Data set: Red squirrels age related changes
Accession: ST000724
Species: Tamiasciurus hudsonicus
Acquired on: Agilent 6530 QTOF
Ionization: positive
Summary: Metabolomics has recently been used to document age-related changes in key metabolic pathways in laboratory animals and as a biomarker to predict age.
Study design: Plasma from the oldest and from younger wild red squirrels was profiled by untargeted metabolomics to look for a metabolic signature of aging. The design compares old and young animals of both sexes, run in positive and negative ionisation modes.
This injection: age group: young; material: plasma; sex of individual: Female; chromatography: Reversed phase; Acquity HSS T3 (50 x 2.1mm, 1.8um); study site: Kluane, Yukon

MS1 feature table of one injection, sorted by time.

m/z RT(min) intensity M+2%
819.080 25.30 7.7e3 -
802.593 25.30 5.3e3 -
492.345 25.30 5.2e3 -
803.079 25.30 4.7e3 39
407.775 25.30 3.0e3 -
406.778 25.30 1.6e4 -
780.577 25.30 7.0e3 -
532.377 25.30 6.2e3 -
339.175 25.30 5.6e3 -
702.545 25.30 4.7e3 -
841.577 25.30 2.5e3 -
716.560 25.31 8.4e3 16
822.084 25.31 7.6e3 -
816.596 25.31 4.1e3 -
792.581 25.31 3.0e3 -
823.075 25.31 2.9e3 -
772.598 25.31 2.7e3 -
605.290 25.31 2.6e3 -
738.543 25.32 3.2e3 -
771.604 25.32 2.9e3 -
820.618 25.33 1.1e4 -
645.310 25.33 4.3e3 -
876.558 25.33 3.2e3 -
821.074 25.33 2.7e3 -
818.595 25.34 1.5e4 -
140.995 25.35 1.3e4 -
842.596 25.35 5.3e3 -
133.930 25.35 2.9e3 -
186.981 25.35 1.6e4 -
99.969 25.35 1.5e4 -
173.962 25.35 6.9e3 -
840.586 25.35 6.3e3 -
182.970 25.35 6.2e3 -
174.958 25.35 5.6e3 -
866.543 25.35 4.4e3 57
783.578 25.35 4.4e3 -
176.953 25.35 3.4e3 -
888.533 25.35 3.2e3 -
885.554 25.35 2.5e3 99
144.970 25.35 2.5e3 -
927.530 25.35 2.4e3 -
860.574 25.35 2.3e3 -
138.972 25.36 3.8e3 -
98.962 25.36 3.1e3 -
909.543 25.36 2.6e3 -
801.064 25.36 2.4e3 -
603.301 25.37 3.3e3 -
892.553 25.37 3.3e3 62
122.977 25.37 2.4e3 -
778.571 25.38 5.7e3 -
407.760 25.38 4.6e3 -
826.604 25.38 4.2e3 -
205.988 25.38 2.9e3 -
392.780 25.39 1.0e4 -
848.601 25.39 5.3e3 -
401.767 25.39 4.5e3 -
402.766 25.39 2.5e3 -
830.574 25.40 2.8e3 -
902.579 25.40 2.6e3 -
807.576 25.40 4.1e3 -
811.076 25.40 2.4e3 -
799.082 25.41 4.2e3 -
896.564 25.41 3.2e3 -
914.542 25.41 2.9e3 -
953.544 25.41 2.3e3 -
399.295 25.42 9.9e3 -
831.586 25.42 9.6e3 -
841.075 25.42 4.1e3 -
447.281 25.42 3.6e3 -
428.790 25.42 2.8e3 -
854.564 25.42 2.4e3 -
363.183 25.43 5.8e3 39
434.773 25.43 5.7e3 -
805.094 25.43 4.8e3 -
433.772 25.43 4.3e3 -
826.080 25.43 2.7e3 -
427.788 25.43 2.3e3 -
435.772 25.44 2.8e3 -
861.586 25.44 2.4e3 -
855.569 25.44 2.3e3 -
843.588 25.45 6.0e3 -
447.780 25.45 2.9e3 -
437.785 25.45 1.1e4 -
852.571 25.45 3.1e3 -
823.080 25.45 2.9e3 -
704.558 25.46 5.5e3 -
847.095 25.46 3.6e3 -
416.777 25.48 3.2e3 -
802.062 25.50 4.5e3 -
617.515 25.50 3.1e3 32
639.497 25.50 1.6e4 12
634.544 25.50 2.3e3 -
395.756 25.51 1.2e4 -
736.544 25.52 7.9e3 17
270.605 25.52 3.2e3 -
810.082 25.52 2.5e3 -
820.620 25.53 1.5e4 -
708.513 25.53 4.5e3 16
431.784 25.54 4.2e3 -
392.232 25.54 2.5e3 -
400.778 25.55 1.0e4 -
782.582 25.55 5.9e3 -
842.598 25.55 5.8e3 -
409.764 25.55 3.5e3 -
797.599 25.55 2.9e3 -
404.778 25.55 2.6e3 -
792.586 25.55 1.0e4 -
214.988 25.55 2.8e3 -
147.953 25.55 2.6e3 -
804.577 25.56 2.3e3 -
783.575 25.58 4.5e3 -
383.757 25.59 1.4e4 -
783.565 25.59 4.9e3 -
258.605 25.59 4.1e3 -
520.377 25.59 3.8e3 -
419.785 25.60 1.3e4 -
760.598 25.60 6.1e3 -
633.310 25.60 5.6e3 18
840.622 25.60 3.1e3 -
337.168 25.60 2.7e3 -
139.984 25.60 2.4e3 -
110.009 25.60 2.8e3 -
159.002 25.60 2.5e3 -
941.543 25.60 2.4e3 40
862.625 25.61 6.9e3 -
405.785 25.61 3.6e3 -
861.611 25.62 4.3e3 -
884.599 25.62 3.7e3 -
603.299 25.62 2.3e3 -
182.970 25.63 5.8e3 -
844.614 25.63 4.3e3 -
185.989 25.63 3.0e3 -
127.958 25.64 9.0e3 -
142.990 25.64 5.5e3 -
685.549 25.64 3.7e3 -
880.558 25.64 3.5e3 50
139.981 25.64 2.3e3 -
169.984 25.65 5.5e3 -
159.982 25.65 5.4e3 -
167.010 25.65 5.1e3 -
113.975 25.65 3.6e3 -
176.953 25.65 3.4e3 -
608.998 25.65 2.7e3 -
827.601 25.65 2.5e3 -
116.986 25.65 6.2e3 -
605.315 25.65 6.2e3 19
821.607 25.65 4.6e3 -
427.773 25.65 3.3e3 -
155.003 25.65 3.2e3 -
886.567 25.65 2.6e3 -
417.788 25.66 1.1e4 -
426.777 25.66 6.2e3 -
815.608 25.66 4.1e3 -
815.094 25.66 3.0e3 -
868.561 25.66 2.6e3 83
396.764 25.68 9.3e3 -
812.091 25.68 4.8e3 -
757.600 25.68 4.3e3 -
734.603 25.68 2.7e3 -
803.595 25.68 2.5e3 -
821.078 25.68 2.4e3 -
810.083 25.69 2.5e3 -
785.650 25.70 1.3e4 -
791.061 25.70 7.7e3 -
872.569 25.70 3.1e3 -
506.361 25.70 1.6e4 9
435.784 25.70 2.9e3 -
799.598 25.71 8.2e3 -
421.772 25.71 4.3e3 -
872.575 25.71 3.2e3 -
816.577 25.72 8.4e3 -
339.183 25.72 8.3e3 42
809.088 25.72 5.6e3 -
801.095 25.73 2.5e3 -
803.088 25.74 2.3e3 -
839.635 25.75 1.1e4 -
405.789 25.75 7.1e3 -
415.779 25.75 2.7e3 -
861.626 25.75 2.4e3 -
779.068 25.78 8.1e3 -
768.548 25.78 6.2e3 -
435.283 25.78 4.5e3 -
415.281 25.78 3.0e3 -
788.057 25.78 2.9e3 -
787.058 25.78 2.8e3 -
770.577 25.78 2.7e3 -
768.553 25.79 6.5e3 -
805.679 25.79 3.5e3 -
785.638 25.79 3.3e3 -
861.620 25.79 2.7e3 -
392.756 25.79 2.7e3 -
749.552 25.79 2.7e3 -
384.765 25.80 1.5e4 -
393.753 25.80 3.4e3 -
786.604 25.81 1.5e4 -
890.546 25.81 3.1e3 -
819.108 25.81 2.9e3 -
826.589 25.82 2.6e3 -
425.312 25.83 7.5e3 -
761.641 25.83 4.9e3 -
434.295 25.83 2.8e3 -
822.117 25.83 2.4e3 -
822.627 25.84 8.9e3 -
819.613 25.84 4.2e3 -
689.519 25.85 4.8e3 -
844.615 25.85 3.6e3 45
929.545 25.85 3.4e3 60
906.586 25.85 2.4e3 -
886.592 25.85 2.3e3 -
803.598 25.85 2.9e3 -
868.562 25.86 6.9e3 57
878.581 25.86 3.9e3 -
799.628 25.86 3.4e3 -
804.578 25.86 2.5e3 -
780.578 25.87 6.7e3 -
806.576 25.87 2.9e3 -
777.576 25.87 2.8e3 -
862.594 25.87 2.7e3 -
412.779 25.87 2.3e3 -
820.616 25.89 7.9e3 -
798.633 25.89 6.6e3 -
842.597 25.89 3.3e3 -
185.110 25.89 2.8e3 -
782.587 25.90 6.8e3 -
776.572 25.90 5.1e3 -
760.610 25.90 7.2e3 -
853.670 25.90 4.0e3 -
824.102 25.90 3.0e3 -
139.983 25.90 2.7e3 -
144.970 25.90 2.5e3 -
826.629 25.91 6.5e3 -
831.693 25.91 6.3e3 -
783.601 25.91 3.8e3 -
825.614 25.91 2.5e3 -
854.660 25.91 2.3e3 -
645.309 25.92 4.5e3 -
756.584 25.92 2.6e3 -
532.378 25.92 2.3e3 -
778.575 25.93 1.1e4 -
406.302 25.93 4.5e3 -
801.574 25.93 3.3e3 -
849.620 25.94 3.3e3 -
850.621 25.94 3.0e3 -
872.600 25.94 3.0e3 -
718.575 25.95 2.7e3 -
575.504 25.95 3.6e3 31
610.541 25.96 2.7e3 -
848.620 25.99 4.5e3 -
832.592 25.99 3.4e3 -
898.581 25.99 2.8e3 -
888.560 25.99 2.4e3 -
955.554 26.00 3.8e3 -
834.097 26.00 2.6e3 -
908.532 26.00 2.5e3 -
619.294 26.00 1.3e4 14
904.595 26.00 4.4e3 -
916.556 26.00 3.1e3 -
365.198 26.00 2.5e3 -
894.573 26.01 9.2e3 55
906.551 26.01 2.6e3 -
826.623 26.02 2.8e3 -
777.607 26.02 2.6e3 -
835.612 26.02 2.5e3 -
918.559 26.03 2.8e3 -
438.792 26.04 3.3e3 -
142.990 26.05 6.0e3 -
667.522 26.05 2.3e3 -
821.643 26.07 1.2e4 -
910.546 26.07 3.0e3 -
603.532 26.07 2.7e3 -
803.632 26.08 3.4e3 -
990.545 26.08 2.8e3 -
886.571 26.08 2.5e3 -
144.972 26.08 2.5e3 -
128.983 26.08 2.3e3 -
419.308 26.09 3.5e3 -
742.575 26.09 2.4e3 -
798.634 26.10 8.4e3 -
845.622 26.10 3.3e3 -
822.639 26.10 1.0e4 -
820.619 26.10 7.8e3 -
647.325 26.11 8.0e3 17
778.574 26.11 4.8e3 -
756.590 26.12 9.3e3 -
844.618 26.12 5.7e3 -
794.586 26.12 2.8e3 -
534.393 26.12 2.4e3 -
806.645 26.14 1.6e4 -
780.585 26.15 1.3e4 36
648.589 26.15 6.4e3 -
147.954 26.15 3.1e3 -
803.606 26.15 4.3e3 -
885.545 26.15 3.5e3 -
886.617 26.16 4.6e3 -
626.608 26.16 3.0e3 -
604.520 26.16 2.5e3 -
214.987 26.17 3.5e3 -
864.644 26.18 5.5e3 -
810.609 26.19 9.2e3 -
594.583 26.20 1.1e4 11
619.531 26.20 8.4e3 13
576.572 26.20 7.0e3 14
158.999 26.20 3.0e3 -
715.468 26.20 2.7e3 -
700.478 26.20 2.4e3 -
329.243 26.20 8.3e3 -
295.226 26.20 5.5e3 -
185.988 26.20 3.5e3 -
703.496 26.20 3.1e3 -
760.586 26.20 3.0e3 -
664.589 26.21 1.2e4 17
650.574 26.21 5.2e3 17
714.454 26.21 3.9e3 -
699.479 26.21 3.7e3 -
657.487 26.22 3.7e3 -
547.387 26.22 3.6e3 -
675.450 26.22 3.2e3 -
701.530 26.22 3.1e3 -
770.604 26.23 1.3e4 -
691.529 26.23 6.5e3 -
768.580 26.23 3.5e3 -
564.414 26.23 2.5e3 -
759.577 26.23 2.4e3 -
772.620 26.24 9.4e3 -
706.578 26.24 5.4e3 -
873.699 26.24 2.8e3 -
167.067 26.24 2.8e3 -
728.560 26.24 2.6e3 -
794.603 26.25 6.4e3 -
862.630 26.27 1.3e4 -
653.481 26.27 6.1e3 19
384.765 26.27 4.8e3 -
813.676 26.27 3.4e3 -
188.979 26.27 3.2e3 -
840.647 26.28 1.4e4 22
752.557 26.28 1.3e4 -
835.668 26.28 4.2e3 -
809.600 26.29 5.0e3 -
420.794 26.29 3.3e3 -
882.568 26.29 2.6e3 59
868.684 26.30 3.8e3 -
744.589 26.32 4.1e3 -
674.601 26.32 2.5e3 -
766.567 26.32 2.3e3 -
205.988 26.33 3.4e3 -
837.650 26.34 3.1e3 -
185.109 26.34 3.0e3 -
819.687 26.34 2.5e3 -
665.521 26.35 3.7e3 32
167.069 26.35 3.2e3 -
144.971 26.35 2.8e3 -
886.558 26.35 2.3e3 -
908.772 26.35 3.4e3 -
637.488 26.36 1.0e4 19
74.097 26.36 3.5e3 -
708.628 26.37 7.4e3 23
182.971 26.37 7.3e3 -
921.740 26.37 2.3e3 -
893.719 26.38 5.9e3 -
901.723 26.38 3.9e3 -
369.352 26.38 3.8e3 -
909.775 26.38 2.6e3 36
272.949 26.38 2.5e3 -
907.769 26.39 4.8e3 -
885.551 26.39 3.9e3 -
497.280 26.39 3.0e3 -
475.309 26.39 2.9e3 -
290.928 26.40 3.1e3 -
629.517 26.40 2.6e3 -
902.738 26.40 2.7e3 -
701.558 26.41 9.1e3 22
689.572 26.41 3.5e3 -
832.615 26.43 2.3e3 -
909.550 26.45 5.1e3 -
407.297 26.45 3.7e3 -
910.565 26.46 3.1e3 -
868.600 26.46 2.9e3 -
867.609 26.47 3.5e3 -
864.616 26.47 2.9e3 -
915.566 26.47 2.4e3 -
605.316 26.48 7.0e3 -
406.795 26.48 6.1e3 -
415.783 26.48 2.4e3 -
877.617 26.48 2.4e3 -
824.644 26.49 5.6e3 28
846.635 26.49 4.4e3 -
415.788 26.49 2.5e3 -
882.591 26.50 7.4e3 29
422.300 26.50 2.9e3 -
442.811 26.50 2.6e3 -
413.311 26.50 1.5e4 -
385.773 26.50 8.6e3 -
812.635 26.50 4.3e3 -
591.498 26.50 4.3e3 -
928.579 26.51 2.3e3 -
804.588 26.52 3.5e3 83
782.594 26.53 7.2e3 37
668.535 26.55 2.7e3 -
475.315 26.55 2.5e3 -
780.569 26.55 4.1e3 -
